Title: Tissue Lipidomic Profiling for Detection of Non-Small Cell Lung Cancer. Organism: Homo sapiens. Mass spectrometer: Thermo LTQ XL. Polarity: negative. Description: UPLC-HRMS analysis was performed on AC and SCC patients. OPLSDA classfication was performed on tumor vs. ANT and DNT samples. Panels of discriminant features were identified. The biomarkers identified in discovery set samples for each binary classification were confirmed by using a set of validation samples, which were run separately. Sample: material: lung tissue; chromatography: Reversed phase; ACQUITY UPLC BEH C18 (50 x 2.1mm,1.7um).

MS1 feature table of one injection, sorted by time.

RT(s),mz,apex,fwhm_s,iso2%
168,559.2159,8.6e4,12,-
168,407.1679,4.8e4,33,-
168,1078.9053,4.1e4,12,-
169,923.5042,2.2e5,23,16
169,121.0391,8.6e4,38,-
169,431.2464,7.2e4,15,-
169,419.2463,4.6e4,12,-
169,557.2383,3.2e4,10,-
169,149.9753,2.7e4,40,-
170,718.4651,5.9e4,13,-
172,197.9620,8.3e4,23,-
172,624.4233,3.3e4,8,-
173,799.1401,1.1e5,6,-
173,154.0396,2.7e4,29,-
174,1029.5910,1.9e5,6,19
174,109.0391,6.6e4,39,-
174,719.1484,5.0e4,6,-
174,376.0853,3.6e4,27,-
175,248.9596,5.6e5,11,-
175,149.0081,2.0e5,9,-
175,195.0239,6.1e4,7,-
175,154.9722,5.5e4,10,-
175,721.1466,4.3e4,5,-
176,729.1770,5.1e5,7,51
176,313.0779,2.8e5,7,-
176,239.0588,2.4e5,7,-
176,223.0274,1.5e5,7,-
176,166.0391,1.1e5,8,-
176,387.0964,8.3e4,7,-
176,167.0364,6.0e4,5,-
176,315.0749,4.3e4,6,-
176,152.9767,4.2e4,32,-
176,297.0465,4.0e4,7,-
178,978.5937,4.6e5,6,23
178,479.2231,1.1e5,5,-
178,314.0772,5.7e4,7,-
178,134.0457,5.7e4,26,-
178,132.0552,3.7e4,43,-
178,338.1967,3.4e4,7,-
179,725.4236,2.0e5,14,-
179,803.5068,1.1e5,9,-
179,811.5114,8.3e4,32,-
179,110.9836,4.3e4,9,-
179,105.7323,3.8e4,6,-
180,492.3448,5.6e5,9,-
180,178.9764,5.0e5,25,-
180,839.4855,4.4e5,9,-
180,495.3153,4.2e5,12,-
180,231.9307,4.2e5,12,-
180,739.4544,3.9e5,11,15
180,249.9773,3.2e5,5,-
180,787.5121,3.2e5,12,-
180,544.3757,2.9e5,6,-
180,235.9251,2.9e5,5,-
180,789.5268,2.0e5,12,-
180,136.8706,1.9e5,8,-
180,180.9720,1.5e5,8,-
180,531.3680,1.5e5,11,-
180,518.3602,1.5e5,9,-
180,472.3455,1.2e5,14,-
180,835.5530,1.2e5,24,-
180,134.8736,1.1e5,11,-
180,256.9544,1.1e5,40,-
180,470.1969,1.1e5,11,-
180,785.4959,1.1e5,15,-
180,221.0236,9.7e4,13,-
180,123.9005,8.3e4,108,-
180,830.5184,8.1e4,16,-
180,475.3188,7.8e4,7,-
180,763.5103,7.6e4,14,-
180,546.3913,5.6e4,7,-
180,477.3241,5.1e4,7,-
180,646.4447,4.9e4,5,-
180,439.3211,4.5e4,5,-
181,460.3458,5.6e5,11,-
181,427.3056,3.8e5,11,-
181,449.3627,2.5e5,9,-
181,495.4044,2.2e5,9,-
181,913.5822,2.2e5,12,-
181,446.3300,2.1e5,15,-
181,447.3471,1.9e5,9,-
181,814.5230,1.8e5,11,-
181,327.2898,1.8e5,14,-
181,796.5122,1.6e5,12,-
181,367.2634,1.6e5,21,-
181,780.5160,1.4e5,13,-
181,499.3269,1.3e5,11,-
181,812.5095,1.1e5,11,-
181,778.5022,1.1e5,15,-
181,151.0247,9.5e4,22,-
181,667.4552,9.2e4,12,-
181,242.9426,9.0e4,18,-
181,321.2192,8.0e4,19,-
181,236.0952,7.6e4,15,-
181,770.4967,7.0e4,12,-
181,304.9134,6.4e4,16,-
181,436.2823,6.3e4,9,-
181,403.2635,6.2e4,20,-
181,185.0806,5.9e4,27,-
181,589.4462,5.9e4,8,-
